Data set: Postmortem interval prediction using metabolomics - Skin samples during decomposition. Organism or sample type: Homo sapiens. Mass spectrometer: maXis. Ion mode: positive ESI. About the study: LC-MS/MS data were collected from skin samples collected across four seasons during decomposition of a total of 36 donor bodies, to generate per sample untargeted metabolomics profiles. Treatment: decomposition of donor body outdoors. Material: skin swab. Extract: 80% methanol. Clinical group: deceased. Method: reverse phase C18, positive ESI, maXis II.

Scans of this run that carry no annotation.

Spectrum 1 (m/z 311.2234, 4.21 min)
strong (>30%): 293.211 295.231 309.207 309.171 277.207 275.192 276.199 183.102 207.149 97.103 187.152
medium (5-30%): 147.117 99.088 153.094

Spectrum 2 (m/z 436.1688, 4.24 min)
strong (>30%): 436.168
medium (5-30%): 377.155 235.131 434.183 419.220 434.263 235.113 317.143 163.067 365.138 175.099 233.074 378.165 235.086

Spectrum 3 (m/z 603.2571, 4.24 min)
strong (>30%): 365.137 261.113
medium (5-30%): 366.138 262.117 259.102 366.095
weak (<5%): 367.149 367.198 337.082 291.144 365.030 353.198 397.184 243.099

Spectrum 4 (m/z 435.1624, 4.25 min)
strong (>30%): 435.163
medium (5-30%): 245.136 227.127 433.241 377.157 415.238 235.136 175.113 397.216 378.160 233.076 171.103 189.106 416.237

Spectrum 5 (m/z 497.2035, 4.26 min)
strong (>30%): 261.109 259.096 497.201
medium (5-30%): 262.110 260.096
weak (<5%): 495.235 239.092 495.286 377.146 495.316 437.182 171.092 273.092 250.070

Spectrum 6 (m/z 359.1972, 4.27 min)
strong (>30%): 163.077 341.199
medium (5-30%): 97.064 324.194 225.116 357.222 189.115 217.147 164.082 324.231 239.169 191.104 228.138 105.030

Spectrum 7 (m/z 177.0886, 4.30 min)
strong (>30%): 177.091
medium (5-30%): 126.083 105.025 143.093 149.092

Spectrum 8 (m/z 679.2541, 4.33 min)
strong (>30%): 365.137 337.103 366.140
medium (5-30%): 338.115
weak (<5%): 351.212 351.189 337.016 363.177 263.091 471.173 339.104 363.217 366.055 367.202

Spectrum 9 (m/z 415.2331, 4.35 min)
strong (>30%): 189.113 130.123 413.204 227.123 377.230 263.079
medium (5-30%): 131.056 381.225 244.119 255.093 413.276 213.155 272.221 397.267

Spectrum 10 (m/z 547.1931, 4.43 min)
strong (>30%): 337.103
medium (5-30%): 338.112 233.076 339.109 337.008
weak (<5%): 234.082 545.272 307.139 545.353 261.104 501.263 545.320 237.074 308.187

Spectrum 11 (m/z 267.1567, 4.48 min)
strong (>30%): 267.155
medium (5-30%): 227.061 235.137 251.183 258.081 265.230 171.106 161.096 251.091 165.090 263.079 241.141 115.112 145.008

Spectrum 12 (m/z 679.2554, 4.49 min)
strong (>30%): 365.134 337.103
medium (5-30%): 366.138 351.205 338.102 367.152
weak (<5%): 243.108 349.202 366.073 339.122 336.188 363.219 316.101 335.182

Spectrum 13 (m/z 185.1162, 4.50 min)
strong (>30%): 185.115
medium (5-30%): 163.100 181.037 181.114

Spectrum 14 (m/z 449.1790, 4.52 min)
strong (>30%): 449.180
medium (5-30%): 276.199 447.247 447.276 164.104 241.142 335.099 351.216 171.098 259.151 203.117 429.243 233.091 264.193

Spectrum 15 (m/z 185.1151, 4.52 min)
strong (>30%): 185.114
medium (5-30%): 163.119 167.069 181.130 143.102 166.064 145.956

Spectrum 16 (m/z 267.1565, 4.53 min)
strong (>30%): 267.156
medium (5-30%): 249.148 233.165 94.072 207.899 265.140 131.046 208.110 231.048 231.210 165.092 251.167 175.110
weak (<5%): 161.137

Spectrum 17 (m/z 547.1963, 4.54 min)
strong (>30%): 337.103
medium (5-30%): 338.101 233.079 339.116
weak (<5%): 234.065 261.098 335.192 259.198 262.107 401.209 531.728 492.241 237.158 241.156

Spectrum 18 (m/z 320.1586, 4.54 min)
strong (>30%): 318.138 145.086 304.172 202.123 179.088 261.024 310.745 237.072 299.118 301.163 286.102 281.003 259.197 121.109

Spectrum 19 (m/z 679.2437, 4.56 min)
strong (>30%): 365.136 337.104
medium (5-30%): 366.142 338.116
weak (<5%): 363.184 367.209 337.030 677.295 677.362 367.158 363.157 381.226 365.029 353.162

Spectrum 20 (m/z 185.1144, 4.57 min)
strong (>30%): 185.117
medium (5-30%): 145.120 167.110 163.106 179.020 149.136 106.039

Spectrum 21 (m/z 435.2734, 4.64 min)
strong (>30%): 435.272
medium (5-30%): 233.073 433.253 433.210 375.192 80.082 313.186 339.125 247.060 283.173 227.136
weak (<5%): 261.095 307.151 215.140

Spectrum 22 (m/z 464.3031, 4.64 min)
strong (>30%): 170.082 462.325 169.072
medium (5-30%): 290.212 277.218 177.154 260.167 311.144 363.173 135.121 292.200 462.222 291.211 279.244

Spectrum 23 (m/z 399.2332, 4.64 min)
strong (>30%): 383.205 201.065 329.161 383.231 191.072 291.195 294.177 196.099 125.094 285.030 148.064 170.189 171.103 365.167

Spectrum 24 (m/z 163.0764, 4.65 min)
strong (>30%): 163.079 105.036
weak (<5%): 83.089

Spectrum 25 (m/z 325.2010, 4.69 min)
strong (>30%): 308.212 95.085 307.200 291.204 289.147 290.180 323.194 273.144 291.187 175.124 225.151 122.100 306.168 283.252

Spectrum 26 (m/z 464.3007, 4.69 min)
strong (>30%): 170.084 169.074 168.068
medium (5-30%): 171.090 277.222 462.293 179.106 462.207 233.077 292.194 251.171 251.131 290.195 293.205

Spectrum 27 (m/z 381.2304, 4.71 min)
strong (>30%): 379.214 379.258 105.074 379.159 211.093 343.226 310.180 328.234 362.283 173.135 101.057 365.233 361.264 347.229

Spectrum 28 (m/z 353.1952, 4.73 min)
strong (>30%): 353.198 351.217 351.164 351.305
medium (5-30%): 181.125 315.180 169.087 135.114 177.072 303.190 97.099 127.074 294.234 193.165

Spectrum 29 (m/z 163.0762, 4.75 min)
strong (>30%): 163.078 105.031
medium (5-30%): 106.040 89.034 104.979 107.069

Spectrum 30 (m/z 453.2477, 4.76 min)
strong (>30%): 453.244
medium (5-30%): 451.287 451.222 233.084 279.151 105.027 227.126 135.112 251.141 163.111 123.126 372.161 303.165 250.152

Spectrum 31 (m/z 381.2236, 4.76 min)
strong (>30%): 381.227 379.236 379.203 148.056 365.203
medium (5-30%): 127.107 135.079 195.109 333.065 211.093 328.130 351.119 364.231 284.056

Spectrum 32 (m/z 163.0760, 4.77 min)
strong (>30%): 163.078 105.029
medium (5-30%): 107.071 89.062 145.052

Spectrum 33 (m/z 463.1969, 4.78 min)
strong (>30%): 463.193 170.080
medium (5-30%): 277.218 461.259 169.075 233.076 168.063 364.211 432.280 292.194 444.278
weak (<5%): 191.151 433.279 178.098

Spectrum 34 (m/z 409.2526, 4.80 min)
strong (>30%): 409.252
medium (5-30%): 407.246 293.208 293.142 407.174 229.085 163.072 333.145 317.190 239.127 258.009 262.228 125.102 248.136

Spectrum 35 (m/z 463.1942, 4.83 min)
strong (>30%): 463.194
medium (5-30%): 461.299 324.181 461.256 461.212 154.107 220.128 387.212 461.175 334.201 443.250 153.125 317.219 444.365

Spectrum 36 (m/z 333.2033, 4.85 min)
strong (>30%): 333.201
medium (5-30%): 149.057 279.235 201.047
weak (<5%): 267.047 331.185 189.110 296.229 277.208 331.254 279.161 95.050 239.086 321.087

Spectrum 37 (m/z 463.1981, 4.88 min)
strong (>30%): 463.192
medium (5-30%): 461.222 461.264 164.116 262.119 461.174 461.491 275.090 243.088 294.233 461.350 305.107 443.270 405.205

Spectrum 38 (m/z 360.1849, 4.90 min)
strong (>30%): 163.073 105.036
medium (5-30%): 189.106 343.208 143.114 187.140 342.227 199.097 209.050 169.095 79.057 353.211 177.088 259.146

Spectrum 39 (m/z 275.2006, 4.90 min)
strong (>30%): 137.136 105.020 149.129 103.030 105.067 247.197 257.200 111.033 133.056 221.114 148.114 231.094 187.133 259.153

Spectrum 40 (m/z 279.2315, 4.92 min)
strong (>30%): 127.114 149.129 261.213 123.119 135.118
medium (5-30%): 243.218 95.085 207.174 209.157 113.069 135.083 277.174 123.079 151.114

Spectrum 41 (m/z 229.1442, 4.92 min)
strong (>30%): 229.144 109.098
medium (5-30%): 211.078 149.060 161.093 186.179 176.158 211.174 210.155 227.119 127.073 142.084

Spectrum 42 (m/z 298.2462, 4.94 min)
strong (>30%): 279.231 261.219 280.230
medium (5-30%): 189.110 257.260 233.225 121.101 262.198 166.103 127.110 215.027 177.164 109.099 121.070

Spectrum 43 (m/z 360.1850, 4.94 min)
strong (>30%): 163.075
medium (5-30%): 164.075 105.030 197.119 358.234 186.077 341.081 343.185 125.102 117.089 225.032 343.138 343.210 98.986

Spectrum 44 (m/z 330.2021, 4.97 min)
strong (>30%): 149.056 313.240 293.208 95.083
medium (5-30%): 275.192 197.114 311.230 127.115 265.210 277.221 312.237 109.088 175.102 161.028

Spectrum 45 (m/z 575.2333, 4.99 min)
strong (>30%): 337.104 365.138 261.108
medium (5-30%): 338.109 366.136 573.307 335.189 233.072 335.220 367.133 337.214
weak (<5%): 365.057 369.225 262.112

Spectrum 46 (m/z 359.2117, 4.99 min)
strong (>30%): 163.078
medium (5-30%): 359.212 322.253 325.289 189.095 257.178 341.171 83.083 147.119 164.074 242.089 129.074 169.082 357.226

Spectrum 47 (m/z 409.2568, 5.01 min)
strong (>30%): 409.257
medium (5-30%): 407.240 407.198 269.134
weak (<5%): 178.098 407.152 317.102 393.138 245.154 181.118 99.034 373.108 191.150 179.071

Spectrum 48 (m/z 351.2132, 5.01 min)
strong (>30%): 203.103 349.191 333.233 172.110 91.050 235.133 279.156 209.125 123.078 277.202
medium (5-30%): 169.089 191.187 286.193 173.085

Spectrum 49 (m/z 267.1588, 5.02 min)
strong (>30%): 267.156
medium (5-30%): 265.131 127.118 99.085 135.120 187.090 209.121 249.152 152.120 207.173 147.122 226.183
weak (<5%): 116.990 221.167

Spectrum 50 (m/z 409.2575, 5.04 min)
strong (>30%): 409.256
medium (5-30%): 407.248 224.167 389.270 393.240 257.034 329.163 293.172 151.096 172.112 180.133 191.064 215.126 206.157

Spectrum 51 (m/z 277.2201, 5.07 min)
strong (>30%): 95.085 258.178 103.028 193.131 260.163 233.138 137.123 275.172 151.112 123.114 121.069 146.095 109.107 119.074

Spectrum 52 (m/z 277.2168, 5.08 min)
strong (>30%): 95.089 93.066 137.055 193.171 259.142 216.013 205.080 167.077 241.206 175.113 217.120 137.105 233.158 209.122

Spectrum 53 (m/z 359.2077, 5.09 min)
strong (>30%): 163.080
medium (5-30%): 105.034 105.019 357.190 167.101 277.217 339.138 127.115 191.076 301.193 137.138 191.052 247.064 171.059

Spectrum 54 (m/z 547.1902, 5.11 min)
strong (>30%): 337.106
medium (5-30%): 233.080 335.220 338.107 545.357 337.229 336.212 545.297
weak (<5%): 261.106 234.088 209.153 245.136 531.306 544.350

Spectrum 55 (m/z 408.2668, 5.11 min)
strong (>30%): 408.270 148.060 261.224 251.131 406.257 130.045 279.236 243.214 406.321 99.040 269.134 321.178 333.203 351.218

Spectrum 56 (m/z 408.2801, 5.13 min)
strong (>30%): 148.064 249.053 261.205 351.175 244.068 193.118 233.061 249.103 335.153 373.270 148.036 143.107 361.236 222.051

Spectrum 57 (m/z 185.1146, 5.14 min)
strong (>30%): 185.111
medium (5-30%): 127.148 167.152 111.122 168.144 105.069 85.104 158.159 121.064

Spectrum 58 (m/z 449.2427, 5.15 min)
strong (>30%): 447.236 449.237 447.197 432.267 163.073 263.107 430.243 169.097 233.083 101.063 237.115 99.074 429.213 209.109

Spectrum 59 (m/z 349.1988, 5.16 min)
strong (>30%): 349.197
medium (5-30%): 189.079 261.104 333.246 214.121 151.080 347.174 262.119 329.243 209.116 347.215 137.134 331.263 312.226

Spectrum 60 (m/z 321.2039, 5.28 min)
strong (>30%): 321.205
medium (5-30%): 319.185 259.159 176.086 235.133 280.160 305.177 146.094 205.134 199.139 245.138 189.167 261.148 104.991
